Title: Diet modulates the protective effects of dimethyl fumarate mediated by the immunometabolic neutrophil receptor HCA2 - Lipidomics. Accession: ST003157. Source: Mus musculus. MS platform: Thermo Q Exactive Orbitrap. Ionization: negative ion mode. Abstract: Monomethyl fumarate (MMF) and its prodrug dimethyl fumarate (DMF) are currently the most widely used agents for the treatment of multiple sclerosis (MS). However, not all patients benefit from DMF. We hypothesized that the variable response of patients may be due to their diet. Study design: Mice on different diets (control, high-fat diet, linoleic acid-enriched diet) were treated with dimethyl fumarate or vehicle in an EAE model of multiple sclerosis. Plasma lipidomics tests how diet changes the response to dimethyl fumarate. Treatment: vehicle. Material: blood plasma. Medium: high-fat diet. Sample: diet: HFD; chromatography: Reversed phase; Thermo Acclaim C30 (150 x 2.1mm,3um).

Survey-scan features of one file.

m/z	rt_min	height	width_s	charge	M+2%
1937.039	8.02	2.0e5	22	1	-
2571.590	8.02	1.8e5	25	-	-
1826.075	8.02	1.8e5	14	1	-
2471.644	8.02	1.7e5	14	-	-
2600.617	8.02	1.6e5	11	-	-
1757.081	8.02	1.6e5	14	1	95
2665.584	8.02	1.3e5	25	-	-
2718.580	8.02	1.2e5	14	1	-
2005.022	8.02	1.1e5	25	-	-
1125.558	8.02	1.1e5	13	-	-
1905.069	8.02	9.4e4	25	-	-
983.460	8.02	8.8e4	16	-	-
2569.588	8.02	8.0e4	18	-	-
684.542	8.07	4.9e5	13	-	-
1615.076	8.07	4.3e5	14	1	46
1098.510	8.07	4.3e5	22	1	25
1087.496	8.07	4.3e5	16	1	-
730.548	8.07	4.2e5	13	-	-
968.563	8.07	4.1e5	16	1	-
841.539	8.07	3.6e5	35	-	-
752.523	8.07	3.1e5	16	1	-
830.497	8.07	2.7e5	10	-	-
1166.497	8.07	2.2e5	19	1	-
1720.073	8.07	1.9e5	19	-	-
1155.483	8.07	1.9e5	16	-	-
880.532	8.07	1.9e5	14	-	-
405.189	8.07	1.8e5	61	-	-
1036.551	8.07	1.6e5	10	-	-
1684.058	8.07	1.5e5	28	-	-
822.587	8.07	1.5e5	18	-	-
1234.484	8.07	1.3e5	22	-	-
1948.059	8.07	1.3e5	19	-	-
1040.483	8.07	9.3e4	22	-	-
901.509	8.14	7.8e5	13	1	-
716.569	8.14	6.3e5	10	-	-
823.598	8.14	3.9e5	17	-	-
835.598	8.20	2.8e5	12	-	-
344.998	8.20	1.1e5	43	-	-
325.184	8.20	8.9e4	12	-	-
378.153	8.20	7.1e4	13	-	-
